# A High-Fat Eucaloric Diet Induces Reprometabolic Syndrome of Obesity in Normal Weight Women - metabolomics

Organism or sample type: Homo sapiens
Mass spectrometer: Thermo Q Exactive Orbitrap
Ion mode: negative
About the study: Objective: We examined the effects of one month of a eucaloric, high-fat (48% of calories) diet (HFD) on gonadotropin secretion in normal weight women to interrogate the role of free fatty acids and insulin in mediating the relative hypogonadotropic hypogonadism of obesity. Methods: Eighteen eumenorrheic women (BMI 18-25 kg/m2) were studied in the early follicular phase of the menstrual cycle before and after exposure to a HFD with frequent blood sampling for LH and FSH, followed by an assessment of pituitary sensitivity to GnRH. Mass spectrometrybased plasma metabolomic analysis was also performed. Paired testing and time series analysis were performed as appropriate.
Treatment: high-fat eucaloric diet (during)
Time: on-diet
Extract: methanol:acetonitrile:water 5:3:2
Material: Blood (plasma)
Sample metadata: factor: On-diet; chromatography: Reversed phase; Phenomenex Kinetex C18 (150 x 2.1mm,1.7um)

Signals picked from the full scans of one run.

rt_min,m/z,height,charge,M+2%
3.64,172.051,1.0e5,-,-
3.64,311.296,1.0e5,-,-
3.64,238.093,9.7e4,-,-
3.64,213.097,7.9e4,-,-
3.64,701.537,7.2e4,-,-
3.64,271.095,6.2e4,-,-
3.64,228.108,7.2e4,-,-
3.64,688.582,6.8e4,-,-
3.64,295.106,6.0e4,-,-
3.64,865.580,5.4e4,-,-
3.65,246.100,8.1e4,-,-
3.65,227.069,1.9e5,-,-
3.65,777.564,6.1e4,-,-
3.66,119.024,3.7e5,-,-
3.66,278.116,2.9e5,-,-
3.66,96.008,2.7e5,-,-
3.66,148.014,1.4e5,-,-
3.66,192.088,7.8e4,-,-
3.66,129.032,7.2e4,-,-
3.66,273.111,6.2e4,-,-
3.67,226.084,4.2e5,-,-
3.67,123.030,4.0e5,-,-
3.67,150.030,3.7e5,-,-
3.67,163.025,3.6e5,-,-
3.67,164.046,3.5e5,-,-
3.67,137.046,3.2e5,-,-
3.67,279.112,3.2e5,-,-
3.67,123.019,3.1e5,-,-
3.67,173.057,2.8e5,-,-
3.67,67.029,2.8e5,-,-
3.67,185.057,2.7e5,-,-
3.67,176.057,2.7e5,-,-
3.67,115.029,2.6e5,-,-
3.67,137.034,2.5e5,-,-
3.67,241.084,2.5e5,-,-
3.67,144.019,2.3e5,-,-
3.67,250.085,2.2e5,-,-
3.67,305.127,2.1e5,-,-
3.67,108.032,2.0e5,-,-
3.67,177.041,2.0e5,-,-
3.67,291.112,2.0e5,-,-
3.67,135.019,2.0e5,-,-
3.67,209.058,1.8e5,-,-
3.67,215.068,1.8e5,-,-
3.67,205.966,1.6e5,-,-
3.67,175.025,1.6e5,-,-
3.67,132.030,1.5e5,-,-
3.67,235.074,1.4e5,-,-
3.67,226.073,1.4e5,-,-
3.67,214.084,1.4e5,-,-
3.67,268.096,1.3e5,-,-
3.67,290.116,1.3e5,-,-
3.67,265.096,1.2e5,-,-
3.67,277.096,1.2e5,-,-
3.67,317.127,1.2e5,-,-
3.67,204.052,1.2e5,-,-
3.67,77.013,1.1e5,-,-
3.67,318.122,1.1e5,-,-
3.67,91.012,1.1e5,-,-
3.67,292.132,1.1e5,-,-
3.67,140.009,9.8e4,-,-
3.67,320.138,9.7e4,-,-
3.67,140.024,9.6e4,-,-
3.67,262.988,9.4e4,-,-
3.67,280.096,8.9e4,-,-
3.67,83.026,8.7e4,-,-
3.67,344.138,8.1e4,-,-
3.67,162.086,8.1e4,-,-
3.67,284.127,7.7e4,-,-
3.67,206.076,7.5e4,-,-
3.67,594.375,5.5e4,-,-
3.67,132.019,4.3e5,-,-
3.67,264.101,4.2e5,-,-
3.67,65.997,4.1e5,-,-
3.67,228.100,3.9e5,-,-
3.67,238.085,3.9e5,-,-
3.67,229.084,3.7e5,-,-
3.67,200.057,3.6e5,-,-
3.67,214.073,3.6e5,-,-
3.67,240.100,3.3e5,-,-
3.67,251.105,3.0e5,-,-
3.67,144.043,2.2e5,-,-
3.67,119.048,2.2e5,-,-
3.67,158.035,2.1e5,-,-
3.67,152.046,2.1e5,-,-
3.67,181.051,2.1e5,-,-
3.67,162.041,2.0e5,-,-
3.67,189.041,1.9e5,-,-
3.67,185.046,1.8e5,-,-
3.67,162.030,1.8e5,-,-
3.67,212.057,1.7e5,-,-
3.67,253.096,1.7e5,-,-
3.67,249.089,1.7e5,-,-
3.67,212.069,1.6e5,-,-
3.67,282.111,1.6e5,-,-
3.67,199.062,1.4e5,-,-
3.67,224.069,1.4e5,-,-
3.67,303.112,1.4e5,-,-
3.67,208.062,1.3e5,-,-
3.67,202.037,1.3e5,-,-
3.67,140.939,1.3e5,-,-
3.67,190.036,1.3e5,-,-
3.67,203.068,1.3e5,-,-
3.67,236.069,1.1e5,-,-
3.67,141.029,1.0e5,-,-
3.67,221.058,9.0e4,-,-
3.67,245.116,8.1e4,-,-
3.67,254.080,7.6e4,-,-
3.67,151.070,7.4e4,-,-
3.68,238.110,6.6e4,-,-
3.69,198.042,1.6e5,-,-
3.69,148.025,1.3e5,-,-
3.69,161.010,1.2e5,-,-
3.69,148.034,1.2e5,-,-
3.69,160.026,1.2e5,-,-
3.69,151.025,1.6e5,-,-
3.70,138.030,4.0e5,-,-
3.70,186.041,3.4e5,-,-
3.70,136.014,2.7e5,-,-
3.70,156.031,2.5e5,-,-
3.70,102.008,2.4e5,-,-
3.70,80.000,2.1e5,-,-
3.70,172.026,2.1e5,-,-
3.70,171.030,2.0e5,-,-
3.70,106.003,1.9e5,-,-
3.70,144.030,1.8e5,-,-
3.70,130.027,1.7e5,-,-
3.70,168.031,1.6e5,-,-
3.70,142.015,1.6e5,-,-
3.70,114.008,1.5e5,-,-
3.70,107.011,1.5e5,-,-
3.70,167.035,1.3e5,-,-
3.70,124.998,1.1e5,-,-
3.70,183.042,1.1e5,-,-
3.70,194.047,1.0e5,-,-
3.70,201.053,9.8e4,-,-
3.70,190.109,8.8e4,-,-
3.70,129.019,8.2e4,-,-
3.70,106.037,3.4e5,-,-
3.70,127.014,9.6e4,-,-
3.70,215.094,8.1e4,-,-
3.70,277.004,7.7e4,-,-
3.71,106.010,1.3e5,-,-
3.71,103.016,1.1e5,-,-
3.71,259.095,1.0e5,-,-
3.71,82.016,9.3e4,-,-
3.71,92.013,7.7e4,-,-
3.71,200.069,5.4e4,-,-
3.71,106.036,4.2e5,-,-
3.71,191.057,4.1e5,-,-
3.71,243.100,3.1e5,-,-
3.71,197.058,2.8e5,-,-
3.71,121.059,2.6e5,-,-
3.71,179.057,2.3e5,-,-
3.71,182.950,2.2e5,-,-
3.71,189.089,2.1e5,-,-
3.71,79.029,2.1e5,-,-
3.71,214.092,1.9e5,-,-
3.71,164.065,1.7e5,-,-
3.71,226.092,1.7e5,-,-
3.71,145.038,1.5e5,-,-
3.71,306.122,1.3e5,-,-
3.71,232.084,1.3e5,-,-
3.71,145.059,1.3e5,-,-
3.71,116.893,1.2e5,-,-
3.71,248.080,1.2e5,-,-
3.71,116.941,1.1e5,-,-
3.71,218.068,1.1e5,-,-
3.71,149.054,1.1e5,-,-
3.71,137.939,9.6e4,-,-
3.71,206.068,9.5e4,-,-
3.71,216.052,9.1e4,-,-
3.71,294.111,9.0e4,-,-
3.71,245.116,6.8e4,-,-
3.71,197.066,6.8e4,-,-
3.71,111.038,6.5e4,-,-
3.71,96.044,5.6e4,-,-
3.72,164.057,1.7e5,-,-
3.72,128.024,1.2e5,-,-
3.72,240.089,1.0e5,-,-
3.72,176.065,7.3e4,-,-
3.72,192.089,6.8e4,-,-
3.72,83.000,6.6e4,-,-
3.72,189.097,6.2e4,-,-
3.72,116.934,1.2e5,-,-
3.72,134.046,1.2e5,-,-
3.72,174.933,1.0e5,-,-
3.72,192.082,8.1e4,-,-
3.73,100.925,9.4e4,-,-
3.73,106.047,7.4e4,-,-
3.73,213.097,6.2e4,-,-
3.73,185.074,9.4e4,-,-
3.73,149.035,5.9e4,-,-
3.74,156.944,2.4e5,-,-
3.74,151.050,1.7e5,-,-
3.74,139.061,8.1e4,-,-
3.74,258.100,6.6e4,-,-
3.74,142.943,6.0e4,-,-
3.74,163.098,5.8e4,-,-
3.74,207.088,5.5e4,-,-
3.75,885.551,4.0e5,1,21
3.75,201.957,1.5e5,-,-
3.75,178.066,1.3e5,-,-
3.75,159.942,1.0e5,-,-
3.75,534.355,8.3e4,-,-
3.75,857.519,7.2e4,-,-
3.75,137.071,7.2e4,-,-
3.75,151.070,5.9e4,-,-
3.76,776.562,3.9e5,1,-
3.76,595.495,3.0e5,1,-
3.76,716.525,2.8e5,1,-
3.76,288.073,2.7e5,-,-
3.76,194.049,2.4e5,-,-
3.76,700.530,2.4e5,1,-
3.76,898.492,2.4e5,1,-
3.76,134.893,2.3e5,-,-
3.76,217.854,2.1e5,-,-
3.76,844.609,1.5e5,-,-
3.76,819.596,1.4e5,-,-
3.76,861.551,9.7e4,-,-
3.76,403.325,9.0e4,-,-
3.76,922.492,8.8e4,1,-
3.76,253.217,8.6e4,-,-
3.76,453.272,7.3e4,-,-
3.76,722.514,6.9e4,-,-
3.76,227.201,5.7e4,-,-
3.76,821.611,5.3e4,-,-
3.76,874.492,5.0e4,-,-
3.77,161.913,6.5e4,-,-
3.77,866.592,4.0e5,1,17
3.77,816.577,3.9e5,1,-
3.77,792.578,3.6e5,1,-
3.77,256.846,3.2e5,-,-
3.77,818.592,2.6e5,-,-
3.77,890.593,1.1e5,-,-
3.77,820.607,1.0e5,-,-
3.77,790.563,8.2e4,-,-
3.77,201.906,7.8e4,-,-
3.77,846.622,5.3e4,-,-
3.77,207.105,5.0e4,-,-
3.77,748.530,5.0e4,-,-
3.77,272.821,4.3e4,-,-
3.77,254.852,3.8e4,-,-
3.78,766.539,8.1e4,-,-
3.78,257.847,7.2e4,-,-
3.78,876.577,1.7e5,1,25
3.78,806.592,1.3e5,1,-
3.78,164.034,7.2e4,-,-
3.78,174.886,6.3e4,-,-
3.78,832.607,6.3e4,-,-
3.78,167.020,5.9e4,-,-
3.78,94.509,4.7e4,-,-
3.78,870.549,4.5e4,-,-
3.78,932.565,3.1e4,-,-
3.79,91.002,4.0e5,-,-
3.79,248.961,3.8e5,-,-
3.79,285.084,3.7e5,-,-
3.79,804.577,3.3e5,1,-
3.79,173.056,2.8e5,-,-
3.79,201.088,2.2e5,-,-
3.79,524.279,1.9e5,1,-
3.79,330.964,1.7e5,-,-
3.79,351.203,1.5e5,-,-
3.79,894.549,1.5e5,1,-
3.79,747.567,1.4e5,1,-
3.79,316.948,1.4e5,-,-
3.79,830.594,1.3e5,1,-
3.79,102.955,1.0e5,-,-
3.79,252.904,1.0e5,-,-
3.79,129.975,9.0e4,-,-
3.79,91.842,8.7e4,-,-
3.79,185.915,7.9e4,-,-
3.79,274.886,7.8e4,-,-
3.79,857.676,7.8e4,-,-
3.79,320.891,7.6e4,-,-
3.79,342.873,6.1e4,-,-
3.79,130.050,5.6e4,-,-
3.79,264.935,5.5e4,-,-
3.79,266.919,4.8e4,-,-
3.79,91.953,4.2e4,-,-
3.79,846.550,4.1e4,-,-
3.79,146.921,3.7e4,-,-
3.79,240.077,2.9e4,-,-
3.79,169.086,2.9e4,-,-
3.80,180.972,4.1e5,-,-
3.80,564.331,3.6e5,1,-
3.80,196.022,3.1e5,-,-
3.80,101.932,2.8e5,-,-
3.80,262.976,2.4e5,-,-
3.80,128.958,2.2e5,-,-
3.80,194.988,2.1e5,-,-
3.80,71.012,2.0e5,-,-
3.80,116.034,1.7e5,-,-
3.80,145.923,1.6e5,-,-
3.80,387.115,1.5e5,-,-
3.80,342.000,1.3e5,-,-
3.80,636.351,1.2e5,1,-
3.80,98.938,1.2e5,-,-
3.80,154.995,1.1e5,-,-
3.80,87.019,1.0e5,-,-
3.80,159.040,1.0e5,-,-
3.80,102.018,8.8e4,-,-
3.80,461.965,8.6e4,-,-
3.80,634.335,8.5e4,-,-
3.80,117.054,8.1e4,-,-
3.80,918.548,7.2e4,-,-
3.80,341.109,6.9e4,-,-
3.80,142.928,6.7e4,-,-
3.80,105.018,6.3e4,-,-
3.80,102.931,6.2e4,-,-
3.80,538.316,5.7e4,-,-
3.80,113.925,5.3e4,-,-
3.80,656.319,5.3e4,-,-
3.80,142.050,5.2e4,-,-
3.80,202.047,5.1e4,-,-
3.80,359.990,4.7e4,-,-
3.80,443.920,4.6e4,-,-
3.80,344.981,4.1e4,-,-
3.80,608.320,3.7e4,-,-
3.80,480.310,1.1e5,1,-
3.80,131.070,5.8e4,-,-
3.80,221.082,3.8e4,-,-
3.81,347.004,3.8e5,-,-
3.81,588.332,3.8e5,1,-
3.81,348.001,2.7e5,-,-
3.81,155.990,2.4e5,-,-
3.81,172.997,1.7e5,-,-
3.81,348.998,1.4e5,-,-
3.81,517.245,1.1e5,-,-
3.81,478.295,9.7e4,-,-
3.81,276.992,7.6e4,-,-
3.81,650.367,7.3e4,-,-
3.81,908.565,7.3e4,-,-
3.81,638.369,6.1e4,-,-
3.81,648.351,6.0e4,-,-
3.81,84.989,4.9e4,-,-
3.81,189.016,4.5e4,-,-
3.81,160.024,3.5e4,-,-
3.81,240.161,3.3e4,-,-
3.81,578.347,3.0e5,-,-
3.81,142.974,2.1e5,-,-
3.81,761.583,1.5e5,1,-
3.81,476.279,1.2e5,-,-
3.81,122.032,1.1e5,-,-
3.81,209.004,1.0e5,-,-
3.81,810.530,9.7e4,1,-
3.81,170.006,9.6e4,-,-
3.81,146.024,7.0e4,-,-
3.81,203.082,6.1e4,-,-
3.81,664.383,5.7e4,-,-
3.81,786.530,5.4e4,-,-
3.81,115.002,5.4e4,-,-
3.81,552.332,4.7e4,-,-
3.81,794.584,4.6e4,-,-
3.81,506.326,4.3e4,-,-
3.81,171.019,4.2e4,-,-
3.81,401.131,4.1e4,-,-
3.81,652.385,4.1e4,-,-
3.81,351.998,3.2e4,-,-
3.82,119.034,4.3e5,-,-
3.82,602.347,4.1e5,1,-
3.82,156.990,3.1e5,-,-
3.82,137.023,6.9e4,-,-
3.82,144.045,3.6e4,-,-
3.82,198.931,8.7e4,-,-
3.82,241.092,8.4e4,-,-
3.82,164.071,4.8e4,-,-
3.82,176.895,3.9e4,-,-
3.82,187.119,3.9e4,-,-
3.82,162.019,3.6e4,-,-
3.82,203.067,3.3e4,-,-
3.82,872.695,2.8e4,-,-
3.82,248.973,2.7e4,-,-
3.83,834.530,1.7e5,1,-
3.83,156.944,1.6e5,-,-
3.83,236.977,7.7e4,-,-
3.83,217.046,7.1e4,-,-
3.83,213.085,6.5e4,-,-
3.83,171.138,6.0e4,-,-
3.83,182.950,4.4e4,-,-
3.83,303.961,3.5e4,-,-
3.83,666.400,3.5e4,-,-
3.83,289.946,3.0e4,-,-
3.84,583.382,3.2e5,1,-
3.84,272.884,1.8e5,-,-
3.84,165.019,1.3e5,-,-
3.84,640.294,8.6e4,1,-
3.84,638.278,7.3e4,-,-
3.84,114.055,5.4e4,-,-
3.84,114.948,5.2e4,-,-
3.84,273.884,3.8e4,-,-
3.84,127.050,2.3e5,-,-
3.84,187.097,1.9e5,-,-
3.84,192.911,1.5e5,-,-
3.84,145.061,1.3e5,-,-
3.84,88.039,1.1e5,-,-
3.84,171.498,8.4e4,-,-
3.84,137.966,3.8e4,-,-
3.84,279.233,3.1e4,-,-
3.85,131.081,2.4e5,-,-
